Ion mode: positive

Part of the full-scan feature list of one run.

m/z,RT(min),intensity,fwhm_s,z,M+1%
319.122,2.93,9.1e1,3,-,-
231.162,3.09,1.2e2,3,1,8
235.136,3.09,2.0e2,3,-,-
229.147,3.12,1.0e2,9,-,-
448.161,3.14,9.6e2,3,1,27
205.090,3.20,5.6e2,3,1,16
593.152,3.20,1.5e2,3,-,-
307.153,3.24,2.0e2,4,-,-
561.198,3.26,2.9e2,3,1,32
359.209,3.30,1.0e2,2,-,-
231.160,3.35,3.2e2,3,-,-
757.151,3.35,1.4e2,2,-,-
730.103,3.37,1.4e2,3,1,33
787.159,3.47,1.5e2,3,1,34
611.112,3.51,1.7e2,3,-,-
347.114,3.55,1.1e2,2,-,-
743.140,3.56,8.8e1,4,-,-
438.160,3.57,5.1e2,3,-,-
582.107,3.60,3.3e3,3,1,31
1161.180,3.60,5.1e2,3,-,-
580.096,3.60,2.0e2,3,-,-
1741.241,3.60,1.7e2,2,1,81
1163.191,3.60,1.2e2,2,-,-
1214.066,3.60,9.6e1,3,-,-
608.059,3.60,8.8e1,3,2,68
563.096,3.61,2.1e2,4,1,34
613.092,3.61,1.5e2,4,1,32
495.263,3.61,1.1e2,5,-,-
579.085,3.62,1.4e2,4,-,-
438.160,3.64,4.5e2,3,-,-
177.050,3.64,1.2e2,4,-,-
401.133,3.70,1.4e2,3,-,-
595.117,3.78,3.5e2,3,1,35
408.156,3.78,2.3e2,4,-,-
406.140,3.79,1.0e2,12,-,-
743.147,3.79,9.8e1,8,-,-
581.082,3.81,6.3e3,5,-,-
582.107,3.81,3.1e3,6,1,30
579.083,3.81,1.0e2,7,-,-
579.089,3.82,1.2e2,3,-,-
727.146,3.84,1.8e2,2,-,-
408.154,3.85,3.0e2,3,-,-
1161.180,3.86,3.9e2,3,1,59
580.094,3.86,1.9e2,3,-,-
563.095,3.86,2.7e2,3,-,-
245.178,3.86,2.5e2,3,-,-
584.105,3.86,1.8e2,5,-,-
613.094,3.86,1.7e2,7,1,34
1215.100,3.86,9.1e1,5,-,-
422.130,3.87,1.3e2,3,-,-
1145.179,3.88,2.2e2,3,-,-
566.112,3.89,3.2e3,3,1,29
547.101,3.89,2.9e2,4,-,-
1129.204,3.89,1.3e2,2,-,-
233.076,3.90,1.2e2,2,-,-
209.148,3.92,1.0e2,4,-,-
612.115,3.92,4.9e3,3,1,35
449.074,3.92,4.0e2,3,-,-
1221.189,3.92,3.0e2,3,-,-
209.150,3.92,1.1e2,4,-,-
610.102,3.93,2.8e2,4,-,-
609.097,3.93,1.7e2,4,-,-
664.017,3.93,1.6e2,5,-,-
643.098,3.93,1.6e2,4,1,31
1274.102,3.93,1.4e2,3,1,88
665.019,3.94,1.5e2,3,-,-
757.152,3.97,1.7e2,3,-,-
640.221,3.97,9.9e1,4,2,40
422.134,3.97,1.4e2,2,-,-
291.162,3.99,1.1e2,3,-,-
595.118,4.00,6.3e2,4,1,31
209.146,4.03,1.7e2,3,-,-
191.140,4.03,1.1e2,3,-,-
652.753,4.03,2.4e2,3,2,64
245.177,4.05,2.4e2,4,-,-
566.112,4.06,2.7e3,3,1,30
245.175,4.06,2.4e2,3,-,-
547.103,4.07,2.1e2,3,-,-
727.142,4.08,2.9e2,3,1,38
339.049,4.08,7.7e2,3,-,-
787.156,4.08,2.1e2,3,-,-
611.110,4.10,3.6e2,4,-,-
449.067,4.12,2.7e3,4,-,-
450.079,4.12,8.9e2,3,1,26
448.071,4.12,1.4e2,3,-,-
587.087,4.15,1.0e2,5,1,33
565.082,4.16,6.5e3,2,-,-
566.113,4.16,3.9e3,4,1,32
547.099,4.16,4.2e2,4,-,-
1129.192,4.16,2.3e2,3,1,54
1693.277,4.16,1.6e2,3,-,-
1182.109,4.16,1.3e2,4,1,98
548.109,4.16,1.2e2,3,-,-
237.179,4.25,9.7e1,3,-,-
1242.110,4.28,1.9e2,3,1,93
617.099,4.28,9.4e1,5,-,-
596.120,4.29,5.3e3,4,1,35
433.083,4.29,5.8e2,3,1,25
648.027,4.29,2.1e2,3,-,-
649.029,4.29,1.8e2,4,-,-
